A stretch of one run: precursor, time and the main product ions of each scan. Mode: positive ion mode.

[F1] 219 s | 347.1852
163.0748	4
185.0958	6
199.1113	18
213.1268	4
214.1346	9
241.1582	100
242.1312	4
242.1631	8
299.1631	4
314.1869	39

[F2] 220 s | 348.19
185.0960	6
199.1116	20
200.1149	8
214.1348	12
215.1399	5
241.1584	100
242.1305	5
242.1618	48
314.1874	33
315.1906	21

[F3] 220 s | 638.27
203.0673	9
382.1372	22
383.1456	11
394.1388	27
395.1428	14
397.1260	33
398.1291	10
412.1487	100
413.1528	44
638.2611	8

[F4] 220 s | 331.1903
64.9595	17
109.1011	10
125.0960	12
135.0802	22
163.0751	100
163.1115	12
177.0908	29
215.1063	11
243.1382	9
297.1485	10

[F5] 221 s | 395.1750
85.0286	4
96.0814	2
98.0967	100
145.1011	2
182.1538	15
187.1477	4
233.1533	10
311.1166	49

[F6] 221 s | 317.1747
187.1116	22
189.0907	46
203.1066	21
215.1064	100
243.1378	33
253.1580	20
269.1530	29
281.1532	40
287.1633	22
317.1749	46

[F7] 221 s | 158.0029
55.9351	18
74.9380	6
78.9975	20
97.0079	34
106.9921	97
115.9642	15
125.0025	100
128.9507	20
135.9452	10
146.9612	6

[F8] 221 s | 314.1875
153.0182	13
185.0957	15
199.1115	60
200.1174	6
213.1268	13
214.1349	18
227.1071	7
227.1423	9
241.1584	100
242.1636	11

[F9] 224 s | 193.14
72.0449	4
100.0760	8
119.0492	100
120.0525	16
193.1416	11

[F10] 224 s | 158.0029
55.9350	16
78.9975	19
97.0079	31
106.9921	100
115.9641	12
117.9596	4
125.0025	98
128.9507	19
135.9452	10
146.9611	5

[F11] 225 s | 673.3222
85.0289	4
147.1159	4
173.0954	14
175.0754	11
175.1116	73
189.1279	4
203.1434	18
213.1268	4
231.1377	100
263.1272	13

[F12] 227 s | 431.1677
74.9563	5
81.0702	6
97.0651	5
134.1547	6
141.0521	6
197.1331	6
222.0693	5
237.9217	5
415.2647	7
431.1674	100

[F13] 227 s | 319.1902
93.0701	4
121.1013	19
151.0751	4
159.0802	6
165.0544	100
181.0864	4
205.0855	5
215.1059	12
283.1693	4
319.1899	51

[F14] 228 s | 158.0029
55.9350	17
74.9380	6
78.9974	17
97.0078	32
106.9921	92
115.9641	14
125.0024	100
128.9506	19
135.9451	9
146.9611	6

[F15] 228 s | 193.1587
81.0703	26
105.0701	60
107.0857	73
119.0493	55
119.0856	32
133.0648	47
133.1011	50
135.1167	100
175.1478	72
193.1582	74

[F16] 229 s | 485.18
75.9117	2
80.0440	2
81.9103	3
184.0503	2
215.0676	35
231.0620	5
245.0792	21
260.1014	100
261.1047	5

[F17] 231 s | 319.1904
95.0858	12
175.0753	15
189.0908	100
199.1118	17
215.1063	35
241.1225	17
241.1585	31
271.1689	27
283.1692	33
301.1797	29

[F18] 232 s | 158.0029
55.9351	15
74.9380	5
78.9975	19
97.0079	32
106.9921	100
115.9641	13
117.9596	6
125.0025	99
128.9507	19
135.9452	9

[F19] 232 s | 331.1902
109.1011	9
125.0960	19
135.0804	15
163.0752	100
163.1113	9
177.0908	16
181.1225	6
189.0907	6
295.1693	5
313.1787	7

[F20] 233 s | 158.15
55.9351	19
57.0706	11
78.9975	21
97.0079	26
102.0916	39
106.9922	100
125.0025	87
128.9508	23
135.9453	12
158.1538	87

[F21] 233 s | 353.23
69.0341	100
81.0702	5
165.0545	82
215.0104	80
215.0862	4
243.1445	3
253.1283	5
285.0518	38
335.1771	5
353.2294	89

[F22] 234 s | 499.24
63.9572	67
127.0746	6
155.0700	40
159.1163	6
193.0493	20
237.0754	6
250.0830	11
453.1183	100
453.1750	8
454.1169	8

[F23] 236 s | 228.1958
55.0549	21
67.0549	36
69.0704	17
81.0703	43
83.0860	34
95.0859	100
97.1017	28
109.1013	59
133.1008	17
175.1480	21

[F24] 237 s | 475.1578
63.9053	24
82.9963	1
114.0913	3
173.0596	1
211.7834	2
360.3916	2
475.1567	100

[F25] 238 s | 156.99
53.9398	6
74.9380	30
78.9975	18
92.9484	10
97.0079	33
106.9922	85
115.9642	100
125.0025	99
126.9555	7
133.9745	17

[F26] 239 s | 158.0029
55.9351	14
78.9975	18
97.0079	27
102.0916	10
106.9922	100
115.9642	14
117.9596	6
125.0025	94
128.9507	18
135.9452	9

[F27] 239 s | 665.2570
125.1643	3
203.0674	13
295.0019	3
410.1303	5
425.1198	32
439.1297	4
440.1431	100
441.1475	12
502.3605	5
665.2517	6

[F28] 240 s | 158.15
55.9351	19
78.9975	19
97.0079	32
102.0915	8
106.9921	93
117.9596	8
125.0025	100
128.9507	23
135.9452	11
158.1537	18

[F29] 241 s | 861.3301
175.0363	98
176.0404	3
203.0677	100
204.0718	5
205.0465	11
264.1128	3
439.1341	4
440.1425	6
453.1548	20
457.1782	3

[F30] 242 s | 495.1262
81.0701	10
193.2205	13
231.9043	11
269.9033	13
412.0254	11
495.1270	100

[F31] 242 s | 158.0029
55.9351	13
74.9381	6
78.9975	21
97.0079	29
102.0916	6
106.9922	100
115.9642	16
125.0026	91
128.9507	18
135.9452	9

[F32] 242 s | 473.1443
149.0232	100
175.0387	16
193.0493	52
341.0652	56
342.0684	6
359.0755	31
385.0912	54
386.0947	6
429.1174	26
473.1425	7

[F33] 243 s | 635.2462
65.0821	4
65.0858	6
203.0678	6
395.1102	23
410.1333	100
411.1354	8
423.1406	2
635.2412	12

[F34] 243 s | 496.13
52.9730	6
63.9476	100
123.0449	5
496.1278	14

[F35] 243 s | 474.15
149.0233	100
150.0269	11
175.0392	13
193.0495	48
341.0653	46
342.0692	12
359.0756	27
385.0913	45
386.0949	16
429.1182	18

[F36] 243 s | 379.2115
81.0705	28
95.0858	27
105.0702	44
107.0857	17
109.1017	19
119.0857	59
133.1012	85
147.1168	31
189.1636	100
217.1586	25

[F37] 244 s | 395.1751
96.0812	2
98.0967	100
145.1012	2
182.1539	14
187.1476	3
233.1532	2
311.1165	51
312.1193	2

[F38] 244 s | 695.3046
133.1014	2
264.1477	1
303.1194	2
307.1565	1
314.9202	1
331.1164	1
447.1645	3
465.1718	32
521.2023	2
695.3025	100

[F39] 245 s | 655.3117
64.9535	8
64.9571	26
109.0286	7
173.0957	19
175.0749	8
175.1114	48
185.1321	6
203.1428	15
231.1377	100
232.1407	6

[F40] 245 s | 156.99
74.9380	32
78.9974	15
92.9484	9
97.0079	29
106.9921	77
113.9638	4
115.9641	100
125.0025	87
126.9555	6
133.9744	17

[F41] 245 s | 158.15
55.9350	18
78.9975	18
97.0079	30
106.9921	90
117.9596	8
125.0025	100
128.9507	22
135.9452	12
146.9612	7
158.1538	13

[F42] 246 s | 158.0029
55.9350	16
74.9380	6
78.9974	21
97.0078	30
102.0915	6
106.9921	100
115.9641	17
125.0025	96
128.9507	18
135.9452	8

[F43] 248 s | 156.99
53.9398	5
74.9380	32
78.9975	16
92.9484	9
97.0079	29
106.9922	84
115.9642	100
125.0025	92
126.9555	7
133.9745	17

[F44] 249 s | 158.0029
55.9350	13
74.9380	7
78.9975	21
97.0078	31
106.9921	100
115.9641	18
117.9595	7
125.0025	95
128.9507	17
135.9451	8

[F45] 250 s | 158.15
55.9351	16
78.9975	19
97.0079	31
106.9922	92
117.9596	9
125.0025	100
128.9507	22
135.9452	11
146.9612	7
158.1537	11

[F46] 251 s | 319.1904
187.1115	59
199.1116	29
213.1277	25
215.1068	41
227.1414	21
241.1222	26
255.1738	54
265.1584	19
283.1686	74
301.1793	100

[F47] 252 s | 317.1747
97.0651	16
109.1014	30
137.0961	15
151.1116	28
159.0803	39
165.0545	100
179.1065	16
191.1065	10
205.0856	19
317.1749	37

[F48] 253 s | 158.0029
55.9351	13
74.9381	7
78.9975	19
97.0079	29
106.9922	100
115.9642	18
117.9596	7
125.0026	96
128.9508	17
135.9453	8

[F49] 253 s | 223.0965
62.0192	64
93.0702	14
149.0233	100
155.9747	40
156.9824	15
159.9451	8
165.0544	10
176.9812	9
177.9565	31
200.9712	10

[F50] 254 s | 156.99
72.9376	4
74.9381	32
78.9975	13
92.9484	10
97.0079	23
106.9922	71
115.9642	100
125.0025	75
126.9554	6
133.9746	17

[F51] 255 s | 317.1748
97.0650	16
109.1014	40
137.0961	22
151.1116	18
159.0803	51
165.0544	100
179.1064	19
191.1066	12
205.0857	17
317.1754	39

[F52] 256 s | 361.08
300.0580	8
314.0375	17
329.0610	57
330.0318	18
330.0642	15
331.0344	7
344.0497	14
345.0557	100
346.0578	28
361.0815	23

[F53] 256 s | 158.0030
55.9351	13
74.9381	8
78.9976	22
97.0080	27
106.9923	100
115.9643	19
117.9598	8
125.0027	91
128.9509	16
135.9453	7

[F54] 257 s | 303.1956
121.1014	4
149.0598	16
149.0959	2
175.1117	4
187.1118	1
189.0911	2
199.1118	11
201.1274	1
267.1744	1
303.1954	100

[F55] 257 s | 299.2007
107.0860	41
123.1169	39
135.0807	49
135.1169	72
175.1111	42
197.0959	62
211.1475	47
217.1220	100
281.1896	72
299.2010	79

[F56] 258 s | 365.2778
109.1012	3
126.0527	93
240.2323	84
241.2351	4
262.2137	35
307.2381	5
307.2717	100
308.2753	4
347.1706	3
365.2771	11

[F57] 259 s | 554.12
167.0340	8
349.0692	8
387.0870	8
391.0812	32
392.0854	10
417.0605	52
418.0639	24
435.0721	4
511.1038	9
554.1159	100

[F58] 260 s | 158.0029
55.9351	12
74.9381	7
78.9975	20
97.0079	30
106.9922	100
115.9642	19
117.9597	7
125.0026	99
128.9508	15
135.9452	7

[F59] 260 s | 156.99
74.9380	30
78.9975	13
92.9484	10
97.0079	26
106.9922	66
110.0715	4
115.9642	100
125.0026	76
126.9554	5
133.9745	17

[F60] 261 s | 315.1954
81.0703	14
95.0859	8
121.1015	14
123.1170	17
147.0802	14
153.0185	18
163.0752	90
165.1273	100
189.0907	31
229.1223	17

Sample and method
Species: Euphorbiaceae
Mass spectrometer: Q-Exactive Plus
Preparation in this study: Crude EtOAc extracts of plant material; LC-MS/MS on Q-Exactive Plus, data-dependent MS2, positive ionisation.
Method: Q-Exactive Plus, ddMS2, positive mode
Extract: ethyl acetate
Setting: New Caledonia
Material: plant crude extract
Data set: New Caledonian Euphorbiaceae part2
